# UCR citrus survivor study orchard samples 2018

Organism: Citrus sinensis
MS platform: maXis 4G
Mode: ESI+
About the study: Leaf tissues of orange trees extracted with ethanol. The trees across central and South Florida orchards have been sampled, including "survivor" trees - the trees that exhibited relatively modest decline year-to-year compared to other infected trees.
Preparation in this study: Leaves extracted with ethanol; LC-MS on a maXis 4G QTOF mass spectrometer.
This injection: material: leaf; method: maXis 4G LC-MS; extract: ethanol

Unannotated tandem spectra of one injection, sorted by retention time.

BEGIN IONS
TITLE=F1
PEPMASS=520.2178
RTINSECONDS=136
105.0331 19
109.0300 6
121.0631 18
147.0437 31
152.1078 25
175.0390 39
179.0680 7
207.0651 100
208.0687 13
240.1033 37
259.0954 17
351.1106 7
518.3304 8
520.2195 69
END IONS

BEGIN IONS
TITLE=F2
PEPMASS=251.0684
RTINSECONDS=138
76.0388 9
105.0314 11
122.0398 8
134.0441 10
135.0446 9
158.0321 8
159.1114 9
160.0689 9
174.0719 9
182.1207 9
205.0516 8
206.1063 8
233.1492 9
251.0693 100
END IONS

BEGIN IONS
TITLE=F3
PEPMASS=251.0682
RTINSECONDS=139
82.9783 7
145.0684 7
149.0986 8
153.0571 8
171.1188 14
177.0563 8
186.0982 10
189.0524 11
227.0594 9
230.0907 11
233.0821 10
233.1138 9
233.1531 11
251.0668 100
END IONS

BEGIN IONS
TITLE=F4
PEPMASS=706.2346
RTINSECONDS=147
175.0374 8
251.0692 17
282.0913 9
307.0609 9
361.1100 24
378.1326 17
379.1212 10
396.1413 13
440.1392 16
480.1652 11
498.1805 10
543.1672 10
560.1685 14
706.2344 100
END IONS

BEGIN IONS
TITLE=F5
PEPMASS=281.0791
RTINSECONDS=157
157.0665 10
175.0374 16
187.0409 11
188.0786 11
191.0326 26
200.1258 10
203.0686 69
203.1839 11
217.0917 18
248.0384 10
258.0699 10
263.0930 79
264.0984 11
281.0809 100
END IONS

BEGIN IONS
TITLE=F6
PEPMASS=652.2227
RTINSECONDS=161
105.0328 31
137.0597 10
163.0776 5
175.0400 11
177.0569 8
201.0553 6
207.0654 25
209.0770 6
224.1074 100
225.1089 19
242.1177 55
243.1221 13
325.1086 7
355.1187 5
END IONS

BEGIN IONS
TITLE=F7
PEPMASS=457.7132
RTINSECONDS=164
129.1023 8
177.0574 11
203.0696 8
213.0769 22
226.1132 10
229.0854 100
230.0894 18
241.0470 12
241.1071 16
339.1075 13
369.1556 8
379.6707 15
408.1780 9
456.1667 13
END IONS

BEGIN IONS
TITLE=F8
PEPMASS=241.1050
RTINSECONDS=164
105.0336 49
105.0694 7
106.0372 6
121.0658 4
131.0490 9
159.0424 5
173.0605 5
175.0395 7
187.0405 8
189.0561 31
201.0562 10
203.0670 3
224.1457 26
241.1051 100
END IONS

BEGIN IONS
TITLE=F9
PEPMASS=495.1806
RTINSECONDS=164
207.0641 2
229.0851 4
241.0420 1
241.1059 2
251.0690 2
259.0950 3
265.0851 6
267.0988 3
331.1003 2
349.1302 3
409.1110 12
410.1130 3
493.1762 2
495.1841 100
END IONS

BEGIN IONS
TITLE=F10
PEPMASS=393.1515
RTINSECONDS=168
172.0759 24
175.0393 85
176.0428 23
202.0864 37
227.0315 13
231.1018 94
239.0952 11
240.0990 10
244.1341 17
272.1281 99
273.1279 14
375.1380 100
376.1390 21
391.0848 20
END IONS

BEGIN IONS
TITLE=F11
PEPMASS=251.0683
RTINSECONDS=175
81.0703 8
123.1170 7
128.0444 9
146.0952 7
149.0995 8
160.0512 12
176.0757 7
179.1127 7
189.0531 7
191.0618 8
217.0528 9
229.0993 7
238.1204 8
251.0700 100
END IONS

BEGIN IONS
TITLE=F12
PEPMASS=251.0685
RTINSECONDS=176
82.0800 15
119.0869 24
128.9907 16
153.0548 14
155.0892 14
163.0555 15
166.0890 16
194.1309 13
195.0659 18
198.0742 14
209.0870 14
213.0542 29
233.1547 29
251.0676 100
END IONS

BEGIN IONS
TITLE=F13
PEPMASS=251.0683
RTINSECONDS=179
105.0351 9
107.0468 5
135.0443 5
137.0588 6
138.0582 5
147.0444 6
161.1330 5
164.1238 7
192.0524 5
193.0810 5
195.0691 8
232.0936 13
249.1164 9
251.0698 100
END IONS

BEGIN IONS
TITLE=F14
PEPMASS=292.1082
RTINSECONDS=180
105.0324 5
115.0219 6
157.0754 16
189.0511 8
203.0320 7
205.0502 17
251.0686 100
252.0690 12
259.0987 7
268.0689 6
269.0770 11
270.0873 6
290.1522 6
292.1109 79
END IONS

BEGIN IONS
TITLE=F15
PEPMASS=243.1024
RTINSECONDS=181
120.0809 100
121.0832 3
131.0483 14
145.0635 4
159.0441 5
173.0605 3
185.0600 3
187.0385 7
189.0556 31
190.0572 4
201.0536 9
202.0589 3
213.0552 4
243.1023 49
END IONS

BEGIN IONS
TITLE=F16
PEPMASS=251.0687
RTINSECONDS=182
85.0642 16
99.0444 13
105.0324 38
113.0563 12
130.0771 12
131.0839 12
147.1207 12
169.1282 14
170.9956 12
191.1028 16
199.0559 14
199.1421 12
227.0878 13
251.0678 100
END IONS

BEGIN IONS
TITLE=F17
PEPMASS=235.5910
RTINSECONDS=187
125.0173 17
126.0240 56
127.0297 23
128.0612 18
155.0864 48
181.0656 19
183.0792 49
185.0983 83
186.1013 34
211.0748 100
213.0942 18
227.0701 28
229.0850 25
230.0902 29
END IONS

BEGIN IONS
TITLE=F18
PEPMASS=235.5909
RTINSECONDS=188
95.0851 20
126.0245 33
128.0608 17
137.0607 19
155.0865 35
166.0518 16
183.0803 34
185.0990 100
190.0602 19
211.0774 55
219.0650 27
219.1724 16
229.0896 29
230.0961 16
END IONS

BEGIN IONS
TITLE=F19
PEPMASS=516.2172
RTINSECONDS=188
175.0416 18
207.0642 18
219.1737 15
229.0480 17
229.0873 29
243.1011 33
254.1175 45
259.0995 100
260.1032 18
337.0916 17
352.1197 46
367.1078 30
472.2289 53
473.2314 25
END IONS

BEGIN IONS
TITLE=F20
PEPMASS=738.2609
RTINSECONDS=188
105.0338 31
127.0386 8
207.0682 5
224.1077 100
225.1102 22
242.1180 46
243.1243 7
265.0867 5
634.2196 6
639.2580 8
691.2961 6
735.2910 25
735.3515 6
736.2783 7
END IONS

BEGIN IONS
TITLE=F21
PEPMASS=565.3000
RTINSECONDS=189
150.0897 93
171.1131 44
175.0404 60
189.0540 85
207.0664 80
231.1031 79
256.1342 92
318.0993 58
339.2351 54
381.2429 85
409.2368 98
427.2425 100
428.2523 66
445.2598 52
END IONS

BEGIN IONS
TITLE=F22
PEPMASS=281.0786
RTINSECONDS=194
133.0622 18
137.0963 13
161.0564 14
197.0940 12
205.0504 20
215.0688 12
220.0671 20
241.0160 14
247.0451 12
261.0838 19
263.0822 26
273.1273 14
279.0707 12
281.0816 100
END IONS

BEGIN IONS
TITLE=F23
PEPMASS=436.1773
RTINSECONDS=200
105.0336 15
119.0515 5
147.0430 34
172.0857 7
180.0943 6
226.0878 8
230.1190 21
231.1196 5
242.1048 5
256.1374 22
272.1285 25
274.1436 6
299.1176 5
436.1778 100
END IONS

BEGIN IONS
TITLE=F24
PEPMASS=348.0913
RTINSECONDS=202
189.0574 7
229.0840 20
230.0911 8
231.0483 37
258.0780 9
259.0426 100
259.0781 7
260.0458 11
286.0721 23
287.0746 8
302.0861 25
315.0738 8
330.0969 37
348.0929 94
END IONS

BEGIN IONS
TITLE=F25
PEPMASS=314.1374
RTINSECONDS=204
116.0697 14
140.0692 4
157.0666 10
169.0624 4
171.0798 7
184.0855 5
199.1121 37
200.1150 10
245.0685 7
255.1004 4
257.0785 6
312.1165 9
312.1536 8
314.1371 100
END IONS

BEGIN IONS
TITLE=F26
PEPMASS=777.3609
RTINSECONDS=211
136.0770 14
183.1495 33
211.1464 20
224.1070 10
245.0836 10
263.1403 9
267.1192 12
294.1819 20
312.1908 23
335.1344 14
759.3530 24
760.3394 29
761.3350 12
777.3597 100
END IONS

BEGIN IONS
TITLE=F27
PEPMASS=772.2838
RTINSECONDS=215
105.0330 39
134.0615 15
136.0760 12
169.1343 41
197.1293 16
207.0649 40
224.1082 100
225.1115 28
242.1193 33
288.0862 23
377.1682 23
714.3810 20
753.4024 23
754.3976 14
END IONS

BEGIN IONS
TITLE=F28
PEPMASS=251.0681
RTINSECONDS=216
105.0334 12
131.0511 35
132.0517 21
133.0550 11
159.0454 16
162.0614 15
173.0641 11
189.0550 100
190.0590 91
191.0601 12
231.1038 36
232.1047 27
249.1125 57
251.0698 82
END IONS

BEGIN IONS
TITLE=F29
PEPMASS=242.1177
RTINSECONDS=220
105.0698 12
121.0286 100
122.0347 5
131.0478 19
157.0631 4
159.0473 8
173.0607 6
175.0364 9
187.0365 11
189.0553 40
197.0567 5
201.0540 8
213.0529 8
242.1191 68
END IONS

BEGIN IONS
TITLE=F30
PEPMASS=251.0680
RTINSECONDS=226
95.0484 16
105.0320 42
134.0597 19
153.0165 16
153.0546 21
163.0062 18
183.0796 19
187.1513 18
188.1067 16
191.1145 21
193.1244 24
195.0670 35
231.9377 16
251.0655 100
END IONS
